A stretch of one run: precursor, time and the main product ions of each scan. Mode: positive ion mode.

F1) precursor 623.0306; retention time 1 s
**mid (5–25 %)** 87.993, 149.952, 190.969, 206.971, 247.928, 265.955, 276.870, 290.000, 292.002, 338.419, 352.952, 368.848, 394.973, 415.974, 416.959, 427.995, 434.975, 443.949, 494.005, 540.999
**high (25–60 %)** 393.971, 413.983, 455.991, 475.990, 477.988, 558.022
**top (> 60 %)** 540.006, 623.032

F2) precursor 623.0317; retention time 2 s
**mid (5–25 %)** 103.014, 185.953, 248.911, 274.932, 287.952, 289.946, 290.931, 311.948, 329.960, 331.958, 350.960, 395.960, 413.985, 414.961, 455.990, 457.976, 475.992, 494.006, 496.006, 541.008, 620.512, 621.496
**high (25–60 %)** 393.960, 477.987, 558.014
**top (> 60 %)** 540.007, 623.033

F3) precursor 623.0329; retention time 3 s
**mid (5–25 %)** 186.963, 227.932, 248.979, 268.923, 274.938, 329.961, 333.954, 351.956, 391.973, 393.971, 411.976, 414.965, 415.969, 416.960, 585.229
**high (25–60 %)** 413.983, 455.990, 475.992, 477.989, 541.011
**top (> 60 %)** 540.006, 558.016, 623.036

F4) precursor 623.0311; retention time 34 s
**mid (5–25 %)** 250.915, 270.981, 287.951, 289.950, 292.920, 331.951, 336.951, 351.960, 352.946, 353.954, 375.964, 391.967, 393.965, 411.990, 413.982, 415.969, 416.967, 455.979, 456.013, 457.993, 476.003, 477.989, 541.015, 558.015, 614.325
**top (> 60 %)** 540.007, 623.029

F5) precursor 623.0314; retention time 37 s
**mid (5–25 %)** 102.058, 182.972, 191.964, 196.968, 217.937, 265.939, 292.923, 331.952, 336.965, 371.970, 411.975, 416.962, 423.017, 455.979, 457.976, 478.970, 496.012, 540.076
**high (25–60 %)** 351.957, 373.963, 393.968, 415.975, 475.994, 477.992, 541.007, 558.012
**top (> 60 %)** 540.003, 623.031

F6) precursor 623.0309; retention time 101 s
**mid (5–25 %)** 67.049, 206.965, 245.935, 271.937, 287.948, 290.919, 311.036, 354.946, 373.959, 390.187, 393.974, 394.078, 395.966, 413.974, 414.985, 416.955, 434.973, 455.109, 455.984, 457.974, 475.995, 494.007, 560.013, 578.688
**high (25–60 %)** 477.987, 558.017
**top (> 60 %)** 540.009, 623.032

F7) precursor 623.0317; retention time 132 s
**mid (5–25 %)** 101.990, 248.977, 254.930, 280.894, 289.943, 294.938, 331.948, 335.147, 353.952, 354.937, 370.970, 393.968, 413.979, 415.976, 416.007, 419.941, 455.990, 457.981, 458.909, 475.983, 494.992, 541.005, 567.284, 585.726
**high (25–60 %)** 477.990, 558.016
**top (> 60 %)** 540.003, 623.033

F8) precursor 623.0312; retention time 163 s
**mid (5–25 %)** 110.094, 123.996, 126.864, 149.947, 178.999, 188.006, 289.941, 290.093, 311.947, 351.962, 355.950, 396.982, 406.926, 413.998, 427.987, 482.288, 496.000, 524.620, 541.021, 556.103, 558.017, 573.835
**high (25–60 %)** 415.971, 455.986, 475.992, 477.994
**top (> 60 %)** 540.008, 623.030

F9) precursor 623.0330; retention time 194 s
**mid (5–25 %)** 84.046, 105.989, 161.012, 165.025, 172.031, 199.108, 243.140, 274.930, 289.944, 291.942, 329.957, 351.958, 353.948, 380.181, 393.969, 394.997, 396.967, 415.971, 433.987, 475.991, 478.979, 532.394
**high (25–60 %)** 455.987, 477.989, 541.001, 558.013
**top (> 60 %)** 540.005, 623.030

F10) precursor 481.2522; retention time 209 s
**mid (5–25 %)** 86.098, 102.909, 104.987, 120.083, 129.103, 139.037, 143.097, 151.010, 159.091, 162.869, 175.116, 185.171, 188.090, 225.076, 237.126, 245.077, 245.121, 253.125, 254.121, 268.142, 274.092, 285.114, 334.034, 340.881, 346.050, 352.902, 388.055
**top (> 60 %)** 252.121

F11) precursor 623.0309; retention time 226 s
**mid (5–25 %)** 103.000, 110.071, 137.118, 162.139, 168.005, 171.080, 217.133, 228.978, 243.945, 270.987, 290.006, 330.017, 353.003, 393.971, 405.203, 413.977, 475.994, 478.990, 507.018, 541.010, 558.999, 571.348
**high (25–60 %)** 415.966, 455.985, 477.994, 558.021
**top (> 60 %)** 540.005, 623.029

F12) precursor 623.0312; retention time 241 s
**mid (5–25 %)** 86.098, 116.995, 136.075, 142.083, 155.080, 200.071, 243.129, 249.158, 267.000, 267.937, 272.938, 290.929, 312.004, 320.136, 350.698, 366.180, 370.136, 373.962, 390.148, 391.205, 393.972, 407.740, 429.213, 477.985, 577.288
**high (25–60 %)** 540.007, 558.017
**top (> 60 %)** 623.031

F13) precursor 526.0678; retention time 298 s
**mid (5–25 %)** 153.061, 199.091, 227.126, 230.952, 242.114, 263.042, 266.029, 300.845, 305.024, 309.831, 331.021, 351.018, 351.215, 369.034, 371.015, 374.194, 377.955, 380.847, 393.055, 404.147, 412.054, 421.073, 433.184, 436.953, 480.064, 526.065
**high (25–60 %)** 349.026
**top (> 60 %)** 367.032

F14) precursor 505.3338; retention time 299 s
**mid (5–25 %)** 149.011, 165.104, 167.023, 168.011, 176.101, 198.985, 201.866, 206.974, 229.252, 232.866, 261.143, 269.115, 308.932, 338.931, 342.310, 347.041, 360.953, 366.142, 369.039, 370.066, 377.920, 387.205, 417.158, 421.889, 439.758, 452.112, 503.318
**top (> 60 %)** 505.333

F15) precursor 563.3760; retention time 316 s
**mid (5–25 %)** 140.903, 173.075, 211.078, 237.089, 279.057, 284.188, 291.164, 298.904, 301.142, 310.945, 361.195, 387.162, 398.093, 398.858, 417.029, 420.470, 434.054, 435.919, 436.816, 469.091, 482.327, 484.145, 486.357, 491.134, 505.341, 531.642, 536.138
**top (> 60 %)** 563.380

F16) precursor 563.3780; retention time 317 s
**mid (5–25 %)** 66.904, 132.988, 184.957, 199.089, 211.084, 275.083, 281.263, 296.199, 301.183, 304.196, 305.101, 318.871, 322.877, 336.174, 337.104, 349.077, 351.962, 356.811, 371.108, 389.132, 390.950, 399.231, 400.165, 414.929, 415.091, 523.183, 560.166
**top (> 60 %)** 563.377

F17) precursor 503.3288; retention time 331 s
**mid (5–25 %)** 89.885, 123.121, 131.001, 166.132, 172.075, 197.119, 210.988, 240.998, 243.951, 245.011, 245.086, 245.172, 249.145, 259.905, 262.172, 283.150, 287.084, 299.850, 300.752, 322.216, 349.170, 353.985, 354.165, 368.943, 461.348
**high (25–60 %)** 261.166
**top (> 60 %)** 244.165, 260.165

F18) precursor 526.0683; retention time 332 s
**mid (5–25 %)** 112.994, 171.065, 242.990, 244.116, 262.047, 264.011, 281.003, 289.061, 303.004, 305.039, 322.033, 331.007, 339.063, 351.022, 368.043, 369.034, 370.725, 387.197, 390.039, 409.038, 422.068, 422.097, 425.021, 480.066, 526.073
**high (25–60 %)** 321.044, 349.026
**top (> 60 %)** 367.036

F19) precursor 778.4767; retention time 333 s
**mid (5–25 %)** 45.044, 85.888, 216.832, 225.186, 232.908, 239.904, 260.107, 260.216, 261.166, 281.133, 312.890, 316.918, 330.140, 365.314, 374.024, 391.736, 423.238, 519.320, 519.882, 548.046, 566.062, 667.985, 684.022, 684.958, 706.962, 730.936, 754.506
**top (> 60 %)** 260.163

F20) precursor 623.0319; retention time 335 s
**mid (5–25 %)** 86.096, 125.996, 162.025, 246.919, 252.934, 269.938, 280.171, 280.264, 289.937, 300.208, 321.895, 331.960, 392.322, 395.959, 396.982, 413.990, 417.670, 476.000, 516.226, 613.064, 616.919
**high (25–60 %)** 393.968, 455.992, 477.993, 558.017
**top (> 60 %)** 540.008, 621.419, 623.036

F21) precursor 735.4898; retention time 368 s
**mid (5–25 %)** 92.943, 117.092, 124.997, 135.078, 168.008, 184.071, 199.178, 269.184, 306.294, 323.302, 337.100, 396.199, 430.005, 434.240, 437.270, 439.193, 440.201, 449.209, 453.077, 539.947, 588.726, 591.498, 641.265, 644.000, 716.545, 733.534
**high (25–60 %)** 438.198
**top (> 60 %)** 437.195

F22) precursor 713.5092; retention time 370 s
**low (≤ 5 %)** 101.100, 107.087, 216.864, 393.027, 437.011, 484.272, 576.509
**mid (5–25 %)** 117.087, 283.286, 300.190
**high (25–60 %)** 282.279, 300.308
**top (> 60 %)** 299.305

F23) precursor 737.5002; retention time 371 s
**mid (5–25 %)** 117.087, 176.970, 207.134, 256.959, 301.207, 306.328, 319.173, 321.186, 323.113, 324.130, 324.307, 324.941, 336.060, 348.064, 357.138, 405.171, 409.963, 413.945, 438.197, 439.194, 504.742, 515.847, 600.511, 621.173, 654.246, 660.969
**high (25–60 %)** 737.502
**top (> 60 %)** 437.192

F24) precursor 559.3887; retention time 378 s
**mid (5–25 %)** 105.911, 152.988, 157.139, 164.984, 167.977, 168.212, 181.114, 215.181, 249.773, 249.808, 254.296, 255.035, 256.889, 257.909, 265.110, 271.189, 273.206, 273.322, 274.207, 277.006, 284.198, 336.867, 515.256, 541.024
**high (25–60 %)** 270.187, 289.201
**top (> 60 %)** 272.200, 288.195

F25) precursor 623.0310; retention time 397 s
**mid (5–25 %)** 125.990, 127.990, 142.947, 147.996, 186.958, 215.998, 248.971, 270.984, 274.935, 290.994, 291.941, 298.210, 298.241, 311.127, 314.209, 331.950, 385.275, 393.959, 434.973, 455.988, 456.064, 476.004, 477.924, 477.993, 621.282
**high (25–60 %)** 540.013, 558.016
**top (> 60 %)** 623.037

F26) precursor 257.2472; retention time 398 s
**low (≤ 5 %)** 134.058, 143.820
**mid (5–25 %)** 93.058, 104.049, 104.909, 112.106, 113.000, 117.066, 118.071, 119.077, 120.044, 128.049, 133.051, 140.048, 161.795, 167.070, 174.055, 176.067, 186.056, 189.080, 190.085, 201.076, 214.127, 216.118
**high (25–60 %)** 146.059, 147.069, 188.071
**top (> 60 %)** 175.063

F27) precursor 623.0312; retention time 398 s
**mid (5–25 %)** 124.001, 145.996, 233.109, 243.936, 314.211, 327.955, 329.165, 331.962, 349.969, 350.047, 351.956, 358.800, 373.970, 386.924, 415.972, 416.903, 436.181, 455.973, 477.988, 493.228, 501.118, 532.595, 541.008, 542.185
**high (25–60 %)** 393.973, 540.007, 558.016
**top (> 60 %)** 623.033

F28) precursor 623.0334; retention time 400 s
**mid (5–25 %)** 173.096, 180.991, 246.919, 265.965, 274.939, 275.123, 278.861, 308.957, 314.227, 329.957, 339.352, 348.854, 351.111, 393.972, 433.999, 453.334, 456.994, 477.007, 477.985, 501.059, 519.995, 565.314, 582.242
**high (25–60 %)** 413.980, 475.997, 558.020
**top (> 60 %)** 540.009, 623.031

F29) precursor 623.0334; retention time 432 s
**mid (5–25 %)** 99.994, 147.957, 168.003, 235.089, 248.985, 269.998, 284.024, 291.126, 321.261, 323.213, 331.946, 352.947, 367.124, 391.976, 413.978, 441.378, 443.255, 455.992, 493.427, 510.336, 549.211, 602.031, 620.411
**high (25–60 %)** 393.971, 477.989
**top (> 60 %)** 540.007, 558.013, 623.033

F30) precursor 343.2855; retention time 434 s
**high (25–60 %)** 105.031, 123.119, 160.060, 162.053, 172.075, 174.052, 186.089, 188.000, 217.107, 230.105, 240.135, 242.160, 252.097, 256.258, 285.278, 300.718, 324.318, 341.350
**top (> 60 %)** 86.094, 150.198, 155.900, 159.072, 161.075, 212.164, 244.135, 296.294, 324.232, 325.332

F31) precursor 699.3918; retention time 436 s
**low (≤ 5 %)** 95.088, 154.128, 161.131, 171.070, 212.133, 242.289, 257.064, 269.060, 269.817, 330.993, 333.117, 349.077, 360.342, 362.727, 409.282
**mid (5–25 %)** 211.128, 315.104, 316.108, 357.190, 504.248, 553.334, 554.338, 563.503
**high (25–60 %)** 184.073, 407.274, 408.280, 503.245
**top (> 60 %)** 699.393

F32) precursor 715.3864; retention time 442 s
**mid (5–25 %)** 95.086, 158.122, 184.074, 193.187, 211.130, 237.221, 242.278, 263.239, 265.252, 289.142, 313.268, 337.279, 358.120, 359.120, 375.421, 417.215, 488.041, 527.323, 545.256, 546.253, 576.506, 578.528, 698.378
**high (25–60 %)** 357.120, 381.261, 575.504
**top (> 60 %)** 577.515, 715.387

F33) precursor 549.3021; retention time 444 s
**low (≤ 5 %)** 177.116, 216.101, 247.232, 341.299, 345.166, 382.179, 462.322, 547.451
**mid (5–25 %)** 104.995, 117.051, 125.097, 149.018, 184.067, 233.111, 233.139, 247.204, 255.079, 379.762, 380.174, 383.027, 399.327, 441.361, 465.237, 487.275, 488.281, 488.415, 549.297
**top (> 60 %)** 379.170

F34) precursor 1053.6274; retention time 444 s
**low (≤ 5 %)** 380.171, 528.294, 547.437, 549.228
**mid (5–25 %)** 104.106, 379.171, 487.280, 527.320, 546.291, 547.351, 550.301, 550.379, 551.302
**high (25–60 %)** 546.354
**top (> 60 %)** 549.300

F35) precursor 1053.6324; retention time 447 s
**mid (5–25 %)** 239.092, 253.064, 265.094, 265.117, 379.169, 401.021, 405.776, 426.254, 470.229, 487.283, 524.580, 527.315, 531.720, 546.527, 547.359, 550.409, 551.299, 552.907, 563.304, 639.293, 751.447, 757.617, 825.629, 838.674, 1011.038
**high (25–60 %)** 546.353, 550.304
**top (> 60 %)** 549.302

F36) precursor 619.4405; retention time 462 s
**mid (5–25 %)** 99.044, 227.132, 247.923, 248.979, 268.122, 270.212, 289.112, 311.994, 323.238, 351.961, 423.283, 457.981, 476.053, 505.327, 523.371, 538.036, 539.928, 540.085, 558.012, 607.241
**high (25–60 %)** 353.952, 413.975, 455.984, 475.662, 477.991, 617.502
**top (> 60 %)** 540.009, 619.443

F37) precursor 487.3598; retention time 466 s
**mid (5–25 %)** 126.955, 184.071, 193.082, 200.133, 227.987, 231.070, 246.860, 256.223, 281.163, 282.187, 310.310, 316.791, 318.814, 324.329, 325.077, 340.107, 348.175, 351.917, 365.101, 378.404, 445.341, 458.858, 460.524
**top (> 60 %)** 487.362

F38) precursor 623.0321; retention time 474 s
**mid (5–25 %)** 125.008, 157.855, 242.284, 314.950, 329.201, 337.191, 350.382, 351.953, 353.956, 359.102, 377.214, 394.963, 413.983, 455.988, 475.984, 477.995, 519.393, 537.290, 540.072, 582.991
**high (25–60 %)** 184.072, 264.271, 373.956, 393.979, 540.995, 558.015
**top (> 60 %)** 540.005, 623.026

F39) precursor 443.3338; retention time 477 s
**low (≤ 5 %)** 245.120
**mid (5–25 %)** 96.862, 107.048, 142.952, 149.954, 153.091, 155.011, 171.068, 173.034, 184.072, 192.955, 202.107, 261.128, 277.035, 277.158, 283.267, 299.977, 321.233, 328.160, 334.125, 335.165, 341.200, 341.314, 385.010, 388.160, 440.906, 440.948
**top (> 60 %)** 443.334

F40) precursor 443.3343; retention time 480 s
**mid (5–25 %)** 98.983, 120.910, 135.119, 147.117, 168.013, 184.973, 189.177, 200.854, 209.116, 239.249, 249.180, 253.181, 284.265, 305.136, 306.001, 318.942, 327.336, 335.161, 342.255, 343.319, 345.262, 398.354, 399.234, 402.794, 425.372, 441.223, 441.389
**top (> 60 %)** 443.335

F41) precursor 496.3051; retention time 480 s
**mid (5–25 %)** 103.038, 140.067, 142.945, 151.154, 161.795, 162.064, 175.066, 180.142, 184.082, 215.018, 243.034, 248.099, 258.040, 260.200, 261.169, 262.166, 263.068, 277.830, 299.262, 300.980, 307.209, 311.938, 377.268, 380.235, 384.905, 392.138, 494.565
**top (> 60 %)** 260.163

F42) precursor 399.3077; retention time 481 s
**mid (5–25 %)** 103.099, 110.972, 131.083, 140.993, 165.089, 178.986, 184.077, 200.007, 215.053, 233.106, 245.136, 264.259, 264.289, 285.110, 288.190, 297.164, 305.004, 319.305, 336.320, 338.288, 343.050, 354.252, 358.232, 360.339, 383.257, 397.232, 397.708
**top (> 60 %)** 399.309

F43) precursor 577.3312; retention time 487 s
**mid (5–25 %)** 116.078, 134.999, 149.024, 151.147, 179.071, 189.076, 201.102, 215.102, 216.861, 229.153, 233.112, 234.111, 254.118, 261.148, 276.093, 281.093, 371.039, 380.175, 382.790, 408.202, 436.380, 460.887, 489.175, 530.354, 575.414, 577.339
**high (25–60 %)** 407.202
**top (> 60 %)** 379.170

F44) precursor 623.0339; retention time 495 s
**mid (5–25 %)** 95.953, 188.199, 211.945, 260.162, 265.275, 269.943, 270.922, 331.000, 333.003, 342.678, 351.008, 351.958, 393.979, 413.971, 476.049, 483.367, 497.281
**high (25–60 %)** 95.088, 264.269, 290.930, 316.957, 331.956, 455.994, 457.980, 475.989, 477.989
**top (> 60 %)** 540.004, 623.034

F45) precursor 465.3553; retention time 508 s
**mid (5–25 %)** 89.078, 101.022, 128.107, 130.067, 131.069, 138.056, 167.985, 172.140, 175.808, 182.036, 186.941, 217.186, 223.067, 227.084, 229.860, 248.030, 264.127, 299.065, 310.307, 311.300, 353.238, 354.229, 367.163, 369.352, 386.306, 393.804
**high (25–60 %)** 368.354
**top (> 60 %)** 465.354

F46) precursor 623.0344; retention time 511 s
**high (25–60 %)** 112.998, 225.171, 227.084, 265.262, 266.176, 269.945, 280.224, 283.274, 334.256, 353.945, 368.360, 393.963, 416.952, 455.995, 475.992, 485.376, 487.950, 528.416, 595.174, 605.719, 612.067, 621.431
**top (> 60 %)** 184.074, 264.268, 477.990, 540.004, 558.020, 623.029

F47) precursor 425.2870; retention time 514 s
**low (≤ 5 %)** 96.858, 143.082, 159.022, 255.152, 321.999, 333.990, 359.987, 382.265
**mid (5–25 %)** 95.084, 109.100, 123.112, 140.142, 144.040, 145.127, 168.103, 183.080, 184.074, 201.020, 254.169, 277.217, 299.994, 311.141, 324.318, 361.275, 407.881, 423.344, 423.377
**top (> 60 %)** 425.286

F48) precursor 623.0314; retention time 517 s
**mid (5–25 %)** 115.074, 125.990, 177.063, 183.059, 184.074, 215.925, 217.180, 236.099, 255.193, 267.150, 269.941, 288.946, 329.981, 331.945, 333.849, 369.979, 458.011, 476.003, 494.015, 503.300, 519.996, 558.020, 562.063
**high (25–60 %)** 415.979, 477.991, 541.001
**top (> 60 %)** 540.008, 623.031

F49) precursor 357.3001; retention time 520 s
**mid (5–25 %)** 91.053, 96.083, 98.051, 100.066, 109.095, 110.013, 124.997, 135.121, 159.113, 160.075, 162.081, 172.074, 172.135, 175.000, 175.140, 211.789, 242.163, 243.201, 243.277, 265.249, 298.134, 302.285, 311.316, 340.363
**high (25–60 %)** 93.073, 107.082, 159.068
**top (> 60 %)** 357.296

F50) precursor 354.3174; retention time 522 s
**mid (5–25 %)** 86.096, 95.084, 144.045, 152.993, 159.066, 172.083, 174.089, 187.091, 214.124, 242.872, 265.790, 337.184
**high (25–60 %)** 93.073, 99.062, 125.000, 149.130, 175.061, 176.064, 181.021, 190.105, 222.195, 231.116, 242.154, 249.108, 255.120, 265.269
**top (> 60 %)** 184.072, 264.269

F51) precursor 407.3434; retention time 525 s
**mid (5–25 %)** 82.064, 95.082, 97.060, 135.117, 159.118, 163.009, 166.063, 177.165, 184.104, 184.131, 185.082, 209.081, 264.268, 265.275, 297.253, 307.191, 345.292, 351.298, 356.973, 370.269, 382.879, 387.334, 387.373, 405.225, 405.294, 405.383
**high (25–60 %)** 184.073
**top (> 60 %)** 407.342

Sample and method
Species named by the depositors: Homo sapiens
MS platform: maXis
Preparation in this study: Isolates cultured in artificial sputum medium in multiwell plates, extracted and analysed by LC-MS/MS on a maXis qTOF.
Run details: material: culture; medium: artificial sputum medium
Project: CF Strains ASM Media
Repository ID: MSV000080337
